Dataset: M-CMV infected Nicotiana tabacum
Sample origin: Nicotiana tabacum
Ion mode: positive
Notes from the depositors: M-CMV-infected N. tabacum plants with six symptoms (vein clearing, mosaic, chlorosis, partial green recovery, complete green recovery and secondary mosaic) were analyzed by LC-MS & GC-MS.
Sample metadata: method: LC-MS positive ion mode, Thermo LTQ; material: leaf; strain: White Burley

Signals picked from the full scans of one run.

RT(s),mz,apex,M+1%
152,299.3,1.2e4,-
152,218.1,1.6e4,-
152,413.4,1.6e4,-
152,314.2,1.3e4,-
152,315.3,1.2e4,-
153,578.5,1.9e4,24
153,383.3,1.1e4,-
153,355.3,9.6e3,-
153,353.2,1.4e4,-
153,425.9,1.1e4,-
153,668.0,1.1e4,36
153,433.3,9.7e3,-
154,484.0,1.9e4,-
154,232.1,2.3e4,-
154,637.7,9.8e3,-
155,725.5,1.9e4,-
155,230.2,9.3e3,-
155,536.2,9.2e3,-
155,344.2,1.3e4,-
155,561.4,1.2e4,37
156,725.2,1.5e4,53
156,318.3,9.1e3,-
156,290.9,2.7e4,-
157,252.2,1.4e4,-
157,92.1,1.3e4,-
157,365.2,1.3e4,-
157,355.2,8.9e3,-
157,199.0,5.3e4,-
157,219.1,3.2e4,-
157,179.1,3.1e4,-
157,227.2,2.1e4,-
157,143.1,2.0e4,-
157,328.2,1.3e4,-
157,251.1,1.3e4,-
157,371.2,9.5e3,-
157,409.3,4.2e4,26
157,221.2,2.2e4,-
157,237.2,1.3e4,-
157,366.3,1.0e4,-
157,311.3,9.4e3,-
158,545.1,3.9e4,30
158,631.2,2.5e4,-
158,363.8,1.5e4,-
158,450.2,1.2e4,-
158,312.3,9.7e3,-
158,284.1,3.1e4,-
158,220.1,3.0e4,-
158,336.9,2.3e4,-
158,469.0,1.8e4,-
158,487.4,1.8e4,-
158,286.2,1.7e4,-
158,338.0,1.6e4,-
158,285.1,1.4e4,-
158,473.2,1.4e4,-
158,290.1,1.2e4,-
159,190.2,5.5e4,-
159,300.0,3.7e4,-
159,259.2,3.2e4,-
159,225.2,2.5e4,-
159,363.3,2.4e4,-
159,426.3,2.3e4,-
159,435.3,2.3e4,37
159,427.2,2.1e4,-
159,357.3,1.6e4,-
159,689.3,1.3e4,36
159,428.1,1.3e4,-
159,421.2,1.2e4,-
159,439.3,4.8e4,28
159,329.3,4.7e4,15
159,375.2,4.5e4,-
159,374.4,3.5e4,-
159,324.2,3.5e4,18
159,376.2,2.6e4,-
159,442.3,1.9e4,-
159,302.2,1.8e4,-
159,443.2,1.6e4,-
159,574.1,1.5e4,-
159,381.3,1.2e4,-
159,377.2,1.1e4,-
159,573.6,8.9e3,-
159,353.1,3.9e4,24
159,590.1,3.8e4,-
159,434.2,3.6e4,-
159,352.1,3.2e4,-
159,245.2,2.0e4,-
159,501.4,1.7e4,-
159,598.0,1.4e4,-
159,412.5,1.2e4,-
159,384.3,1.2e4,-
159,505.6,1.1e4,-
159,576.4,1.1e4,-
159,241.1,1.1e4,-
159,484.3,1.0e4,-
159,613.3,1.0e4,-
160,110.0,3.4e4,-
160,609.2,3.2e4,45
160,591.3,3.1e4,58
160,82.8,2.9e4,-
160,385.4,2.5e4,-
160,834.3,2.5e4,-
